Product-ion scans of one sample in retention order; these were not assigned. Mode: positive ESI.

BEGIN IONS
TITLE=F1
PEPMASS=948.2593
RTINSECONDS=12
325.2018 100
327.2181 85
644.0087 31
326.2065 22
328.2198 16
323.1875 5
329.2281 5
622.0132 5
242.9796 4
260.9902 4
END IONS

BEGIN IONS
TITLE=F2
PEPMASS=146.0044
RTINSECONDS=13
144.0760 100
128.0425 22
84.0462 7
102.0608 6
114.0254 6
129.0480 5
87.0104 3
101.0138 3
85.0502 2
72.0427 2
END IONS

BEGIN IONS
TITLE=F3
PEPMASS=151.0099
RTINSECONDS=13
107.0425 100
86.9589 76
106.0340 70
109.0459 60
68.9454 59
134.0329 49
109.9779 43
104.9722 42
127.9909 35
110.0536 28
END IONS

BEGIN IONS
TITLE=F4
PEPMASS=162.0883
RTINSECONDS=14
162.0885 100
102.0600 19
160.0739 9
101.0285 6
103.0067 5
116.0780 4
84.9952 4
86.0266 2
102.0314 2
114.0606 2
END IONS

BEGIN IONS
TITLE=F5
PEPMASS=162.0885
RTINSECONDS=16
162.0883 100
102.0604 22
101.0266 7
160.0740 6
86.0267 6
116.0767 5
103.0071 4
84.9960 4
121.0564 2
142.0599 2
END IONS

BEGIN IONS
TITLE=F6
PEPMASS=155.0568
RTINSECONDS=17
109.0457 100
110.0532 61
155.0571 43
95.0280 18
137.0439 11
111.0592 8
68.0129 4
96.0327 3
END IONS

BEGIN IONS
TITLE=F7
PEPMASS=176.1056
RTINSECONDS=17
84.9950 100
176.1058 77
174.0895 63
133.0248 29
161.0247 18
117.0263 16
118.0367 15
114.0621 14
75.0085 14
128.0783 12
END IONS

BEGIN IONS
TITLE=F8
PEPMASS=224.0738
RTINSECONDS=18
178.0639 100
146.0347 77
118.0360 57
176.0487 46
161.0237 25
151.0501 24
147.0422 15
163.0420 10
103.0217 10
136.0251 8
END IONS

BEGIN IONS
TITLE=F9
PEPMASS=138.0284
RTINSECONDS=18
138.0284 100
94.0328 56
92.0167 34
93.0240 17
110.0301 14
77.9988 13
96.0124 10
136.0122 4
79.0076 4
95.0350 4
END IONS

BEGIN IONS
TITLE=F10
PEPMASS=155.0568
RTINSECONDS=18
109.0457 100
110.0534 56
155.0570 40
95.0282 17
137.0440 9
111.0588 7
68.0125 3
END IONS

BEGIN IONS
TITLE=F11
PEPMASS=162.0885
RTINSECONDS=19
162.0883 100
144.0543 81
143.0472 25
102.0612 15
117.0375 12
115.0266 12
160.0742 10
101.0267 9
91.0213 7
155.0333 7
END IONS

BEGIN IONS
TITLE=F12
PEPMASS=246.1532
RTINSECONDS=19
186.0782 100
84.9945 67
230.0722 32
184.0630 30
137.0440 26
187.0789 18
150.0549 17
151.0597 14
149.0449 12
155.0567 9
END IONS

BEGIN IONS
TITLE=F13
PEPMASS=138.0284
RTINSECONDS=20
138.0282 100
94.0325 63
92.0168 45
110.0300 17
93.0243 17
77.9983 15
96.0128 9
79.0065 8
65.0014 7
125.0201 4
END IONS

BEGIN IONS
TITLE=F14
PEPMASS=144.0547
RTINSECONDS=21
144.0555 100
115.0231 31
128.0225 27
103.0254 18
117.0301 17
119.8886 15
129.0299 13
97.0435 11
91.0226 10
127.0236 10
END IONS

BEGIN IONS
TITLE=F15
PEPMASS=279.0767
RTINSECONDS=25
124.0586 100
108.0139 65
204.0234 52
155.9863 46
186.0113 40
92.0164 31
213.0944 21
279.0763 15
122.0419 10
95.0284 6
END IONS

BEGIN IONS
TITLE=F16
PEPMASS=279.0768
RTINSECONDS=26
124.0586 100
108.0138 61
204.0237 44
155.9870 43
92.0167 33
186.0115 32
213.0948 21
122.0422 8
279.0755 8
95.0280 6
END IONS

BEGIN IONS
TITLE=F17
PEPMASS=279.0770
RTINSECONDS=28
124.0584 100
108.0140 68
204.0244 44
155.9866 41
186.0118 34
92.0169 32
213.0949 23
122.0426 9
279.0772 8
125.0627 7
END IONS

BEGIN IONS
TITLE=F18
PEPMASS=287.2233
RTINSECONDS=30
119.0570 100
159.0927 74
121.0729 68
105.0398 67
107.0537 63
145.0741 52
133.0722 49
135.0907 45
109.0704 38
93.0369 37
END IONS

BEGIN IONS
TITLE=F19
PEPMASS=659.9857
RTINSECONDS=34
341.1990 100
325.2033 55
357.1930 35
355.1812 32
343.2145 25
355.2129 22
326.2060 21
339.1824 21
359.2117 18
342.2048 16
END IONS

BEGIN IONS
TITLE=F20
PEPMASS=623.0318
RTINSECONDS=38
623.0315 100
540.0035 82
477.9852 30
558.0159 28
393.9621 20
475.9895 18
455.9813 16
413.9704 14
415.9655 12
541.0086 10
END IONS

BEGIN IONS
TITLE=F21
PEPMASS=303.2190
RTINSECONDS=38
107.0552 100
121.0724 75
133.0744 67
159.0928 66
95.0533 62
135.0531 60
119.0563 58
145.0749 57
105.0387 55
93.0369 55
END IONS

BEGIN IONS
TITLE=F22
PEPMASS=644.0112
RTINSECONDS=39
325.2023 100
327.2182 55
341.1980 55
339.1821 26
326.2078 23
342.2007 16
328.2219 13
644.0107 12
343.2141 12
340.1878 11
END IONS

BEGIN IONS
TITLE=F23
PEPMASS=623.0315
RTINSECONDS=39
623.0313 100
540.0040 81
477.9848 34
558.0142 27
393.9637 19
475.9901 18
455.9822 16
415.9669 12
413.9696 11
541.0054 10
END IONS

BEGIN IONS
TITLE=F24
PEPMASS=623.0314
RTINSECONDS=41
623.0315 100
540.0035 93
477.9845 36
558.0142 29
393.9630 22
475.9881 21
455.9811 17
331.9431 12
413.9701 12
541.0061 12
END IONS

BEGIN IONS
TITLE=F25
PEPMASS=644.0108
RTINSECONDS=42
325.2016 100
327.2187 63
341.1978 54
339.1797 43
326.2045 28
644.0117 20
342.2010 19
328.2252 15
343.2141 14
323.1851 13
END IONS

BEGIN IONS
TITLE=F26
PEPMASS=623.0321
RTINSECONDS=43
623.0308 100
540.0038 90
477.9849 33
558.0146 25
475.9894 19
393.9621 18
455.9819 16
413.9699 13
415.9660 11
331.9433 10
END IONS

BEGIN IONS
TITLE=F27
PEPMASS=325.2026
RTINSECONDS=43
325.2012 100
323.1874 8
197.1091 6
233.0295 6
260.0882 6
168.9694 6
171.0916 5
END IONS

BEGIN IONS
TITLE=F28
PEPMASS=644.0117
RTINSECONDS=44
325.2015 100
341.1974 60
327.2187 45
326.2056 25
339.1815 25
328.2195 12
644.0113 11
343.2091 9
602.0276 8
342.1975 7
END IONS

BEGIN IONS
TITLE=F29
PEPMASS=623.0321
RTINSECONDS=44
623.0319 100
540.0031 91
477.9846 35
558.0145 29
455.9819 21
475.9887 20
393.9625 19
415.9650 13
413.9697 12
541.0071 10
END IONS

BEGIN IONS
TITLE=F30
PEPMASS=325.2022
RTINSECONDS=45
325.2018 100
145.0760 13
323.1855 13
280.9287 8
124.9647 7
155.0568 6
91.0176 6
98.9554 5
81.0347 5
277.1487 5
END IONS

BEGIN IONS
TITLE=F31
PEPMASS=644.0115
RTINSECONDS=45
325.2031 100
341.1977 59
327.2171 54
339.1797 38
326.2048 24
342.1999 12
343.2094 11
328.2236 8
644.0126 7
602.0259 6
END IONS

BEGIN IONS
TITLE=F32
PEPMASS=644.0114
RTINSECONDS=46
325.2023 100
327.2180 55
341.1987 49
339.1827 38
326.2042 28
342.2047 14
328.2198 13
644.0092 11
340.1880 8
343.2176 8
END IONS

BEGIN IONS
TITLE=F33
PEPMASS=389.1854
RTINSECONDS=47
389.1855 100
387.1716 19
359.1758 18
387.2137 16
371.1754 13
360.2456 11
81.0361 9
341.1699 9
373.1881 9
331.1327 9
END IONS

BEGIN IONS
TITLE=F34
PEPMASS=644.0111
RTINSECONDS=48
325.2017 100
341.1999 59
327.2165 52
339.1826 24
326.2067 16
342.2033 14
644.0159 14
328.2236 12
323.1898 8
343.2102 7
END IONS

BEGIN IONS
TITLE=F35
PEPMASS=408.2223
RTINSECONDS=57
390.2101 100
391.2156 25
392.2085 25
393.2128 6
354.2338 4
119.0568 3
117.0413 3
136.0849 2
159.0916 2
405.1823 2
END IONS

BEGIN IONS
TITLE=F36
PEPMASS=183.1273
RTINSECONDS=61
72.0455 100
97.9365 28
113.9334 25
176.9613 19
84.9242 16
73.0478 13
122.9203 12
118.9139 10
158.9403 9
140.9327 9
END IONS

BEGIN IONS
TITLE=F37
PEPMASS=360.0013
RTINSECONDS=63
357.1954 100
149.0717 38
342.2347 37
358.1989 37
145.0740 36
358.1698 34
299.1881 31
201.1046 29
155.0613 26
187.1250 26
END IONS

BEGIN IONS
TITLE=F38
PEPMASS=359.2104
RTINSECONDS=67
359.2084 100
357.1936 51
145.0751 20
119.0557 13
157.0769 13
147.0936 11
159.0585 10
143.0599 10
173.1088 9
109.0700 9
END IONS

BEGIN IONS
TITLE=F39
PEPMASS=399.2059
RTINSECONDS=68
399.2084 100
339.1840 25
115.9306 23
133.9426 13
338.9747 7
161.1052 6
113.9359 6
131.0585 6
109.0364 5
111.0149 5
END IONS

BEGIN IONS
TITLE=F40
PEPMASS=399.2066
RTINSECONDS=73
399.2058 100
115.9297 20
339.1807 13
341.2027 11
183.0934 9
397.1853 8
133.9430 7
357.1581 7
357.1843 7
161.0729 7
END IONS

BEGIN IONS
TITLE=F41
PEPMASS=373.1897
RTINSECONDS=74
373.1899 100
371.1696 26
355.9418 17
247.9180 12
329.1629 12
343.1832 10
159.0922 10
270.9019 9
107.0517 9
185.1125 8
END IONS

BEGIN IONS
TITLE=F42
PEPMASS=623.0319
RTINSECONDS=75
623.0311 100
540.0035 88
477.9846 32
558.0131 29
393.9624 19
475.9891 18
455.9819 18
413.9692 13
415.9654 12
331.9431 10
END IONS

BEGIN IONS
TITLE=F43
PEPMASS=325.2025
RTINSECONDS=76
325.2031 100
323.1865 16
147.0909 8
223.1294 6
260.9209 5
171.0069 5
159.0918 5
142.0513 5
232.1217 5
234.8707 5
END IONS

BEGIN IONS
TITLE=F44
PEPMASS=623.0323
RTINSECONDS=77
623.0317 100
540.0038 79
558.0148 28
477.9849 28
475.9880 17
393.9626 17
455.9826 17
415.9650 11
413.9700 11
331.9431 9
END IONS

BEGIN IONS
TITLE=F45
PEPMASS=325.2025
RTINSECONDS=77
325.2028 100
323.1829 19
164.9456 6
255.0818 6
121.0672 6
280.9252 6
91.0208 6
109.0343 5
188.8977 5
196.9379 5
END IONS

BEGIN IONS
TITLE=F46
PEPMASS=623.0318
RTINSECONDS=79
623.0314 100
540.0037 86
477.9846 35
558.0149 29
475.9890 20
393.9624 18
455.9822 17
415.9664 12
413.9712 12
541.0062 11
END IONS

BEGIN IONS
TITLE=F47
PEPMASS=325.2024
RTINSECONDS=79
325.2018 100
123.0538 11
213.0246 9
123.0179 9
161.0737 9
135.0535 8
206.9070 8
323.1844 8
119.0574 7
226.8736 7
END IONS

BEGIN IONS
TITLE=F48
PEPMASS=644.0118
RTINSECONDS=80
325.2021 100
327.2177 61
341.1975 53
326.2069 25
339.1815 24
644.0085 21
328.2217 15
342.2024 13
343.2114 12
340.1858 8
END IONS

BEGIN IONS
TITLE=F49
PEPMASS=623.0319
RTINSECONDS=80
623.0318 100
540.0037 88
477.9850 31
558.0147 26
475.9901 19
393.9637 18
455.9820 17
413.9702 13
415.9666 12
331.9434 10
END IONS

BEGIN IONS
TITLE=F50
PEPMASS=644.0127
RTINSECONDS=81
325.2012 100
341.1980 61
327.2169 52
339.1831 39
326.2062 32
342.2032 17
323.1852 12
644.0114 12
343.2149 11
328.2210 8
END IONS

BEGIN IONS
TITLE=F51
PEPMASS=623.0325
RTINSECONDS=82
623.0317 100
540.0035 83
477.9849 32
558.0148 27
393.9636 19
475.9890 18
455.9823 17
415.9662 12
413.9703 11
331.9433 9
END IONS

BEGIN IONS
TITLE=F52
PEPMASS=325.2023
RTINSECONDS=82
325.2035 100
323.1855 21
149.0702 20
157.0795 8
147.0918 8
220.9380 6
262.9119 6
161.1051 5
212.1554 5
280.9207 5
END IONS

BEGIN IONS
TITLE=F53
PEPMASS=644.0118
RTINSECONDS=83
325.2032 100
327.2178 49
341.1974 49
339.1840 30
326.2046 17
644.0060 11
602.0278 9
342.2002 7
343.2125 7
340.1878 7
END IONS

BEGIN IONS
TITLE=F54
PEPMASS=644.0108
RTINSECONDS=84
325.2022 100
327.2173 59
341.1991 52
339.1817 25
326.2077 17
342.2017 17
644.0093 15
359.2118 11
328.2206 10
343.2166 9
END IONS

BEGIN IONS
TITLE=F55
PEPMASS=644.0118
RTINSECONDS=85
325.2023 100
341.1978 62
327.2168 60
339.1818 49
326.2059 25
342.2003 19
644.0098 15
328.2241 14
602.0230 12
340.1863 11
END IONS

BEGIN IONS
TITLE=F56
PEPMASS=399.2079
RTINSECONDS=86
399.2050 100
115.9294 18
135.0929 11
133.9451 10
341.2021 10
339.1800 9
383.1671 8
331.9437 7
161.0706 7
357.2000 6
END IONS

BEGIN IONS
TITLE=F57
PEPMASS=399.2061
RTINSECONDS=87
399.2048 100
115.9299 15
341.2014 11
133.9382 9
355.1797 8
173.0731 7
397.1912 7
195.0120 6
148.9891 6
339.1786 6
END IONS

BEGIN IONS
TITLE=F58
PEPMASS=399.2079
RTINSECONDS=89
399.2076 100
115.9316 26
339.1842 23
130.9736 19
341.1988 18
133.9404 16
247.9149 12
357.1955 11
151.9527 9
133.0741 9
END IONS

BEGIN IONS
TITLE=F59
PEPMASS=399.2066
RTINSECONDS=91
399.2054 100
115.9282 17
339.1801 14
133.9434 8
341.1953 6
130.9736 5
373.1645 5
397.1874 4
340.1844 4
209.0954 3
END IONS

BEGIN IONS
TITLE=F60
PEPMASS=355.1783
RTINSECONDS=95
355.1783 100
119.0574 31
133.0745 30
353.1983 29
105.0392 25
131.0566 24
165.0697 21
135.0540 21
171.1008 20
145.0762 19
END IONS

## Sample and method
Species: Sarcophyton glaucum
Acquired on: maXis
Setting: Short Drop-Off
Extract: dichloromethane-methanol (1:1)
Material: soft coral crude extract
Strain: S. glaucum clade F
Latitude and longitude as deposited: 7.27 N, 134.53 E
Method: C18 reverse phase, ESI positive, maXis
Study: Sarcophyton coral samples from Palau
Repository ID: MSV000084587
